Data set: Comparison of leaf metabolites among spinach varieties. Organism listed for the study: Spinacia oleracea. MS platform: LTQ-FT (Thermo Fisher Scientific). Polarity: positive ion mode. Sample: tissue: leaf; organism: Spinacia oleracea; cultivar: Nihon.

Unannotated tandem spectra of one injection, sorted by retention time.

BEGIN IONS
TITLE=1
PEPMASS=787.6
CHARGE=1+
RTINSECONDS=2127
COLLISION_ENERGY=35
357.4 330
377.0 229
413.0 525
501.5 470
505.2 837
507.5 471
521.6 210
522.4 889
523.5 521
575.2 999
586.4 206
596.3 661
604.5 460
666.6 914
689.5 321
715.2 194
722.8 619
727.2 102
728.3 129
751.3 300
769.5 520
770.2 360
END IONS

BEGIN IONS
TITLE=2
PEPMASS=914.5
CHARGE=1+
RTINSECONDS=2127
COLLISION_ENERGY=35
394.2 898
533.7 299
603.4 450
750.4 999
842.2 789
END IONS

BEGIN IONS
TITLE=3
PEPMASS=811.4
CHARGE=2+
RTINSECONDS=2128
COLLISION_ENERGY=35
665.8 49
666.4 90
667.1 50
671.2 43
680.4 895
681.6 54
723.0 194
736.8 999
737.5 370
788.6 300
793.7 92
801.9 45
995.5 41
1065.4 46
1066.4 71
1164.5 121
1165.5 199
1166.7 68
1222.6 106
1223.6 44
END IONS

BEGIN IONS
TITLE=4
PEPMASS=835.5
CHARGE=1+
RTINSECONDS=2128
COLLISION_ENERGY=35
548.6 207
643.2 92
681.8 109
683.2 124
696.3 641
697.2 149
715.4 96
739.0 105
744.4 98
753.0 750
762.3 258
794.4 999
795.6 211
802.8 916
803.6 808
807.6 83
817.3 559
818.0 332
821.9 105
825.5 103
826.4 344
827.1 147
END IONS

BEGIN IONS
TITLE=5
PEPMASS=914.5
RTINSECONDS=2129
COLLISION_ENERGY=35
374.5 335
441.2 478
752.5 611
767.3 999
800.6 283
882.5 400
END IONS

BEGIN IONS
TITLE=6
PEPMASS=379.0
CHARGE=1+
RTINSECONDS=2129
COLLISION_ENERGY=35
310.0 340
311.0 999
END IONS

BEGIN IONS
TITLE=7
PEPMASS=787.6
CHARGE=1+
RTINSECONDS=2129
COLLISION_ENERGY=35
265.3 967
319.4 571
333.9 262
504.6 674
505.6 786
508.4 389
518.3 349
522.2 283
561.6 608
575.1 515
584.7 322
604.7 179
611.5 457
613.2 210
712.8 211
737.4 670
740.4 168
741.5 214
759.1 489
768.5 408
769.6 999
776.1 185
END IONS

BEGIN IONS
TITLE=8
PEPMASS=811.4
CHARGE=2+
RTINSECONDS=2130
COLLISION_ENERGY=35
666.4 162
680.3 523
681.0 144
723.0 179
727.8 43
736.8 999
737.5 243
788.4 220
793.8 184
1065.5 41
1066.4 74
1164.5 82
1165.5 150
1166.5 65
1222.7 62
END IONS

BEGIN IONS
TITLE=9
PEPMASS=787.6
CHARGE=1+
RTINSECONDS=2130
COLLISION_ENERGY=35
300.2 367
429.3 451
456.4 163
504.4 658
505.3 454
507.4 236
525.1 136
531.4 147
544.5 174
603.4 320
609.0 142
650.6 131
670.0 272
674.4 211
680.0 269
733.1 435
741.2 591
749.2 999
754.4 167
765.1 677
769.4 236
778.4 283
END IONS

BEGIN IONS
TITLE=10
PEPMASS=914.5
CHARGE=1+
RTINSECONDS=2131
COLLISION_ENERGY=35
632.5 714
842.5 432
868.7 459
870.9 999
886.6 279
END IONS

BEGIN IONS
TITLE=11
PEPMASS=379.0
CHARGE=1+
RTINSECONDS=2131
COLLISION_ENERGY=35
310.0 327
311.0 999
END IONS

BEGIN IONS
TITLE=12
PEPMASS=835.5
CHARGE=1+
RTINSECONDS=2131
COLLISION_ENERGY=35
278.4 142
416.9 110
548.8 180
556.7 112
558.9 91
614.5 116
626.5 112
682.3 166
696.4 817
740.1 180
746.3 116
752.9 960
753.9 211
781.1 92
791.7 265
794.2 851
794.8 211
802.9 999
803.7 259
811.8 165
817.5 308
818.4 135
END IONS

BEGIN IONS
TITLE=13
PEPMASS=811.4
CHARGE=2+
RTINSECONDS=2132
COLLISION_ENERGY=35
666.2 196
667.0 52
680.4 675
722.8 128
736.7 999
737.4 335
788.4 275
793.6 109
794.6 46
994.5 41
995.5 54
1065.4 46
1066.4 90
1164.7 112
1165.5 214
1166.6 73
1221.8 72
1222.6 59
1223.5 47
END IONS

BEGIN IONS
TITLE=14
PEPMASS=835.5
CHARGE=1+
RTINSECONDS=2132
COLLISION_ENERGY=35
346.9 64
455.1 78
505.2 72
548.6 209
628.4 58
673.3 117
681.1 53
682.1 227
696.7 440
716.2 79
744.2 198
753.1 999
754.1 129
761.4 86
772.6 73
780.7 80
794.4 488
795.1 112
803.0 557
803.9 106
817.8 322
825.7 82
END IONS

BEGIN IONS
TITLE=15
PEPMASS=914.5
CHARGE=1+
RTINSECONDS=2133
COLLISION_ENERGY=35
448.4 226
504.2 237
631.5 179
632.4 470
702.6 521
734.3 313
752.1 235
850.1 190
878.8 322
883.5 999
896.6 295
END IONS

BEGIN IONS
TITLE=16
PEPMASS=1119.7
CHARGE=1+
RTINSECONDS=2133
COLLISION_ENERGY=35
408.6 236
499.4 120
772.1 193
773.5 182
1090.8 999
1100.9 169
END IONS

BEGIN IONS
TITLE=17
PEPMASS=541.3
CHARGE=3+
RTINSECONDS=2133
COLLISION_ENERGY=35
491.3 120
497.7 49
509.6 105
680.1 74
736.5 999
737.4 43
END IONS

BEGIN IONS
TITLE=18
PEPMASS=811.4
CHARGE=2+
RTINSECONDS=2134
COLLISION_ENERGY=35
666.2 110
667.0 68
679.8 126
680.6 458
722.8 132
723.6 75
727.9 68
736.7 999
737.5 314
788.6 210
793.6 77
802.0 46
995.5 41
1065.5 50
1066.6 79
1164.7 118
1165.5 148
1166.6 47
1222.5 80
END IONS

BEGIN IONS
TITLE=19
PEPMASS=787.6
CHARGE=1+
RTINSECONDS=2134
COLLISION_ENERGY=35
236.0 208
432.3 209
462.4 195
503.6 182
504.7 354
524.1 862
525.2 768
526.9 182
550.1 341
555.2 517
603.8 290
604.6 248
625.2 513
667.1 341
680.4 710
704.8 531
714.8 381
729.9 552
741.1 288
741.9 331
769.1 999
777.8 524
END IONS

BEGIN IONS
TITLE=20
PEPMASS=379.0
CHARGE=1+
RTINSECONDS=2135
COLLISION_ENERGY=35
310.1 433
311.0 999
END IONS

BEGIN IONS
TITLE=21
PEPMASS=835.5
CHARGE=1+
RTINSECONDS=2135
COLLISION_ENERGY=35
359.3 255
541.4 171
548.0 522
553.2 267
597.0 194
673.9 282
682.5 222
696.3 805
697.2 533
721.1 309
738.9 464
752.8 937
775.4 264
794.4 901
795.0 236
802.7 999
803.4 512
807.6 227
812.5 207
817.3 488
818.3 329
819.0 217
END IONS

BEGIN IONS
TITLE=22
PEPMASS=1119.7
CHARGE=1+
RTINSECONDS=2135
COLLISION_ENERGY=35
828.1 767
1057.6 841
1101.7 999
END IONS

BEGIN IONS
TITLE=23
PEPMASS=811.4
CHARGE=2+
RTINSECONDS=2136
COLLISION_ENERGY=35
666.0 56
666.6 106
680.2 361
681.0 161
722.7 124
723.5 49
728.0 70
736.5 280
737.1 999
788.2 129
789.0 93
793.6 112
1066.6 84
1164.6 58
1165.5 182
1222.6 72
END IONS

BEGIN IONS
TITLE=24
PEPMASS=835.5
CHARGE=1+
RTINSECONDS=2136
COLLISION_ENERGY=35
308.6 53
455.2 74
548.4 428
643.0 54
696.7 280
697.4 222
715.3 54
739.0 225
739.6 73
744.0 162
752.9 999
753.7 54
759.7 116
773.0 50
794.1 310
794.9 190
798.1 111
802.9 590
803.8 248
805.1 92
808.0 56
817.3 91
END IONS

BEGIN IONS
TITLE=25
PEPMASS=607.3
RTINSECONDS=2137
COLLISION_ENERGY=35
363.2 80
395.2 999
396.3 55
END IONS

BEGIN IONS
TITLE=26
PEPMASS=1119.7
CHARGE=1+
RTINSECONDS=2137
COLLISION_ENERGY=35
452.1 100
636.3 200
732.7 198
943.0 153
980.6 78
988.3 283
1049.3 211
1056.2 45
1069.2 999
END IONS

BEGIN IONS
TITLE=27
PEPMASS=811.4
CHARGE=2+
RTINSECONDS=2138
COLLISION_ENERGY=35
666.4 182
680.2 483
680.9 195
722.8 151
727.9 58
736.8 999
737.4 323
788.4 228
793.6 108
995.5 44
1065.5 43
1066.5 92
1164.6 106
1165.6 173
1166.6 56
1222.6 78
END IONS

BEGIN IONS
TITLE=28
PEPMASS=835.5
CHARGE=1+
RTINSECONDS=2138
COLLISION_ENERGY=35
428.4 60
538.7 56
621.3 73
675.2 56
682.5 188
696.1 461
696.7 115
702.2 92
704.7 108
725.2 55
739.1 107
744.3 136
753.0 980
780.3 48
780.9 58
794.2 454
795.1 122
803.1 999
811.0 52
817.6 104
818.8 169
825.8 132
END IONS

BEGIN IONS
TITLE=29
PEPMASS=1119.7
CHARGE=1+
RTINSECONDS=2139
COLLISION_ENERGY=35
649.6 341
809.4 442
954.6 244
956.1 999
1003.6 151
1081.2 362
1102.4 562
END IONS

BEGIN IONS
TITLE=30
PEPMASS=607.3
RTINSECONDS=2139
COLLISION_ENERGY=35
363.2 87
395.2 999
396.3 55
END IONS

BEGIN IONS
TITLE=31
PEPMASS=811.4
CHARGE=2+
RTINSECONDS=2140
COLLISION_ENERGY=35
666.3 168
680.2 543
680.9 138
722.8 131
723.5 41
727.8 40
736.7 999
737.5 234
788.4 223
793.4 113
1065.5 44
1066.5 60
1164.5 99
1165.5 195
1166.6 42
1221.5 40
1222.6 85
END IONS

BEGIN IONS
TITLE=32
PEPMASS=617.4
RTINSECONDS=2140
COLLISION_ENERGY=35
207.1 44
221.1 128
225.2 46
233.3 52
299.2 44
525.3 999
581.4 65
599.3 321
END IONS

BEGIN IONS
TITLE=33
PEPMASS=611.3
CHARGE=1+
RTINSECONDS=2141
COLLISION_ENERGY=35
174.3 41
195.2 106
196.2 98
236.2 82
365.2 44
366.2 85
367.3 82
368.2 52
369.3 85
370.2 64
397.2 350
398.2 736
399.2 870
436.2 62
437.2 82
438.3 116
448.2 245
449.2 675
450.2 999
579.2 350
END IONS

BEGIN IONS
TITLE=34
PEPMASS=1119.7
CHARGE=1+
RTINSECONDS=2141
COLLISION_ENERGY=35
408.0 59
543.1 54
667.1 110
957.1 73
978.2 66
1046.7 149
1054.0 999
1101.6 350
END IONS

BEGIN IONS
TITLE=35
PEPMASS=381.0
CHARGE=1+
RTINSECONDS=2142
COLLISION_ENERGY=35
312.0 343
313.0 999
END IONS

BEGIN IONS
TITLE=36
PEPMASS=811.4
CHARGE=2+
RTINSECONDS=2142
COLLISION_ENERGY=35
666.2 89
680.2 393
680.9 148
722.8 97
723.6 41
728.2 59
736.8 999
788.5 151
793.9 52
995.5 41
1066.6 65
1164.5 52
1165.5 117
1166.5 51
1222.6 52
END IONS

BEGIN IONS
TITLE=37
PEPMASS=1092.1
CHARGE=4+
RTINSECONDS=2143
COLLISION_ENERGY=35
667.6 489
751.5 591
979.7 389
981.6 999
1006.3 841
1063.8 606
1064.8 577
1382.6 697
END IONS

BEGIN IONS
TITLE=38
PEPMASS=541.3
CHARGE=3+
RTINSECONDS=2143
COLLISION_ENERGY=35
491.5 120
509.6 82
525.6 54
680.0 63
736.5 999
END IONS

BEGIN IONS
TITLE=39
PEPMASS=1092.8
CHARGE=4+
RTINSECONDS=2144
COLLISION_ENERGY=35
511.9 112
643.0 73
805.3 92
982.4 64
985.7 97
1022.7 202
1048.8 125
1059.0 999
1073.8 125
1143.0 165
1143.6 258
1167.6 90
1215.8 225
1221.6 491
1223.6 112
1314.1 221
1336.9 79
1362.8 719
1393.4 298
1412.0 239
1443.9 81
1639.7 109
END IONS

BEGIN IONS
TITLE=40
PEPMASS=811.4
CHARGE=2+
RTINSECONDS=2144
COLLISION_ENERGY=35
666.2 123
680.2 446
680.9 115
722.8 102
723.6 40
728.1 46
736.9 999
737.9 48
788.4 236
793.4 53
794.0 48
1066.4 55
1164.6 78
1165.6 151
1222.5 64
END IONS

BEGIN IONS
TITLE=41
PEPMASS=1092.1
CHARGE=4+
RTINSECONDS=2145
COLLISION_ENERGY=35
641.0 121
660.5 69
679.6 105
849.8 143
938.1 216
962.4 82
1051.2 228
1059.0 774
1059.8 635
1105.4 422
1143.3 537
1313.6 999
1314.2 440
1327.3 255
1362.6 225
1365.2 201
1393.2 395
1466.2 173
1563.9 329
1631.9 249
1714.2 241
1973.2 314
END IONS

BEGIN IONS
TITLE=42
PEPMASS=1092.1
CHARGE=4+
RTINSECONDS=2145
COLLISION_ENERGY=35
644.4 589
654.2 114
741.4 443
797.6 384
811.0 561
832.3 275
920.4 629
948.8 999
1045.4 167
1063.3 295
1064.6 939
END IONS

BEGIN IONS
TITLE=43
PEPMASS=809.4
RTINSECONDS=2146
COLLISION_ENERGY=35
379.1 75
482.4 91
492.3 93
493.1 105
506.2 80
552.5 110
664.2 93
735.2 154
749.3 129
750.5 133
763.5 133
764.2 148
765.6 83
768.5 79
770.7 149
774.1 91
777.2 82
780.3 999
781.4 557
790.4 155
791.4 424
792.3 273
END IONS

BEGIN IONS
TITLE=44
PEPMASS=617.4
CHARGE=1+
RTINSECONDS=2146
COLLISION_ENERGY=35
207.0 70
221.2 117
375.3 40
391.2 51
507.4 65
525.3 999
581.4 128
599.3 343
END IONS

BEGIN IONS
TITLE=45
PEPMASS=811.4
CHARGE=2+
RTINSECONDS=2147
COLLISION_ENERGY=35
666.2 155
667.0 47
671.8 42
680.3 561
681.0 150
722.4 52
723.1 121
728.0 90
736.7 999
737.5 341
788.4 189
793.6 101
1066.6 92
1164.6 90
1165.6 163
1166.6 55
1221.8 43
1222.7 89
END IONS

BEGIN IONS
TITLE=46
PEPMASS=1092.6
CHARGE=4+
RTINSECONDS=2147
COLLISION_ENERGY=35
393.3 357
793.1 382
853.0 300
913.0 405
1010.7 516
1034.3 974
1048.8 438
1051.2 311
1058.8 999
1063.6 420
1064.6 303
1105.1 269
1192.1 607
1241.4 378
1313.8 329
1392.4 587
1393.3 772
1466.0 615
1466.7 280
1961.0 577
1969.6 511
1973.0 276
END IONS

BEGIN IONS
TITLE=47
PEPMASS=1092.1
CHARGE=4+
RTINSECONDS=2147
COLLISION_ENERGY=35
670.3 104
848.3 79
929.3 118
1015.5 174
1063.6 999
END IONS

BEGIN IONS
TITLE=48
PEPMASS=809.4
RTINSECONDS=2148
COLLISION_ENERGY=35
379.3 72
395.5 68
396.2 70
481.5 62
492.2 95
566.3 72
635.9 60
680.1 209
681.0 56
697.5 114
721.7 125
735.3 118
742.3 67
761.2 65
763.4 154
768.2 94
774.3 143
780.3 999
781.2 483
790.4 204
791.5 653
792.4 171
END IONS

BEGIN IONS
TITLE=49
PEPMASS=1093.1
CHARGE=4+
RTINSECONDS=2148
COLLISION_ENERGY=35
1011.6 129
1015.9 167
1022.7 237
1046.0 105
1049.0 161
1059.3 999
1060.2 226
1138.7 100
1143.7 277
1192.8 269
1220.9 109
1221.6 412
1268.7 92
1313.9 217
1314.7 233
1363.1 585
1385.6 128
1393.5 314
1394.2 187
1412.2 333
1467.3 133
1714.8 118
END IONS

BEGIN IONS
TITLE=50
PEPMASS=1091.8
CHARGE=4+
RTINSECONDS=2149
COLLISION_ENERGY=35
701.0 106
715.0 83
725.7 77
729.3 61
807.5 126
811.9 91
920.0 61
962.3 45
964.4 174
981.4 51
1063.4 370
1068.4 498
1073.1 147
1073.7 168
1093.3 77
1411.2 999
1414.1 605
1533.1 44
1549.7 99
END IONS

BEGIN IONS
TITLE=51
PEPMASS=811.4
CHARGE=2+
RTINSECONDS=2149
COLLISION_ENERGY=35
666.1 133
666.9 56
680.4 632
723.0 155
736.8 999
737.6 301
788.5 265
793.4 64
995.5 45
1066.5 79
1164.5 55
1165.5 175
1166.6 57
1221.5 42
1222.6 78
END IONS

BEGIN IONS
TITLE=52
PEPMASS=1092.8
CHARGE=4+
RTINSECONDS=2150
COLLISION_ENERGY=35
978.5 169
1011.3 97
1015.6 68
1022.8 360
1048.7 133
1054.5 90
1059.3 999
1060.2 77
1072.8 131
1105.6 175
1106.3 75
1143.5 443
1192.4 107
1221.7 219
1302.5 66
1314.0 451
1363.0 835
1364.7 64
1392.7 114
1393.6 146
1412.0 218
1715.6 113
END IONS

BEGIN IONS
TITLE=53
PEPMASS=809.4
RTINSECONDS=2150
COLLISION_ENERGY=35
335.6 96
374.4 68
395.0 66
532.9 108
552.1 98
676.8 87
678.8 115
680.3 356
681.2 160
697.5 170
721.4 66
735.0 135
742.9 94
743.7 141
748.9 147
749.6 94
777.2 63
780.4 999
781.4 263
790.4 197
791.3 309
792.3 208
END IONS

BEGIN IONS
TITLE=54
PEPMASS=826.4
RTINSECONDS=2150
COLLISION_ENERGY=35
391.2 162
409.3 160
437.2 286
455.2 288
548.2 999
571.2 115
668.1 160
680.4 188
688.5 249
696.1 446
715.1 391
732.1 134
745.1 146
752.3 362
753.1 207
759.9 184
772.8 177
785.8 524
791.1 124
793.2 139
804.2 231
808.4 402
END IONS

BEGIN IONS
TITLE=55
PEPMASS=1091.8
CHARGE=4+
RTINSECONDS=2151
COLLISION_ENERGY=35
498.5 90
753.2 321
819.7 81
822.6 218
853.4 410
979.8 333
1022.0 999
1063.9 594
1073.4 298
1074.5 224
1213.1 307
1362.2 397
1362.8 538
1493.7 155
1960.5 463
END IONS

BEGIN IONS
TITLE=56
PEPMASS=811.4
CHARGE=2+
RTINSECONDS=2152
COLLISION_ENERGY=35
666.3 143
666.9 42
680.2 502
680.9 140
722.9 182
727.9 57
736.5 230
737.1 999
788.5 234
793.4 79
994.4 45
1065.5 42
1066.5 50
1164.6 103
1165.6 158
1222.6 70
END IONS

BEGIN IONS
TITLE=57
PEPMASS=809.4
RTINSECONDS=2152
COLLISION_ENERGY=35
449.3 81
467.2 67
549.0 95
583.4 65
662.4 88
664.6 87
678.8 155
680.2 191
681.1 116
697.5 327
698.6 137
714.4 65
749.7 76
756.1 88
760.2 60
765.6 109
768.2 83
774.2 103
780.5 999
781.5 442
790.6 220
791.4 449
END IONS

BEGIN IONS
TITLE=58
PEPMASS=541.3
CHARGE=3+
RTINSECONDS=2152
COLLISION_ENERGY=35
491.3 104
497.7 41
509.7 99
525.5 53
680.0 52
736.5 999
END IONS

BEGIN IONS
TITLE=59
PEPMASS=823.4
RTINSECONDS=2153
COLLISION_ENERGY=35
340.2 48
505.1 42
553.4 999
554.1 143
690.4 44
729.2 44
737.3 51
805.7 48
811.3 66
END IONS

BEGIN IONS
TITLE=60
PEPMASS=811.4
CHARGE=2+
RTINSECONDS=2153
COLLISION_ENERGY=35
666.2 112
680.3 553
722.8 124
723.6 60
736.9 999
738.0 40
788.5 160
793.3 78
794.1 60
1066.5 43
1164.6 71
1165.5 130
1166.5 44
1222.5 77
END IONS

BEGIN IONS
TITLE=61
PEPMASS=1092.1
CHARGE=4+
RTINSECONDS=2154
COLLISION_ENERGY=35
424.8 250
490.4 313
572.5 314
680.3 123
750.1 360
876.5 130
930.5 604
980.0 103
1045.7 158
1271.3 751
1482.5 999
END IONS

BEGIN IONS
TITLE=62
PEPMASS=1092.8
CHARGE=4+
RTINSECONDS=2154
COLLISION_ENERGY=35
695.9 200
1011.4 402
1022.3 429
1047.7 373
1048.7 389
1059.1 999
1059.9 262
1072.7 295
1105.9 250
1138.3 133
1143.2 907
1192.5 295
1229.7 128
1280.4 198
1313.9 657
1315.8 128
1357.5 289
1362.9 646
1392.6 253
1393.6 253
1412.0 160
1458.7 156
END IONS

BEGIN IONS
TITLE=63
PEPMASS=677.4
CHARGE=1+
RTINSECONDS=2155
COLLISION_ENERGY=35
293.4 141
335.1 411
347.0 208
347.9 420
363.1 124
437.8 352
465.2 131
514.7 840
523.8 555
529.5 93
544.9 299
575.5 999
587.1 133
597.4 758
641.0 267
645.6 343
659.1 306
END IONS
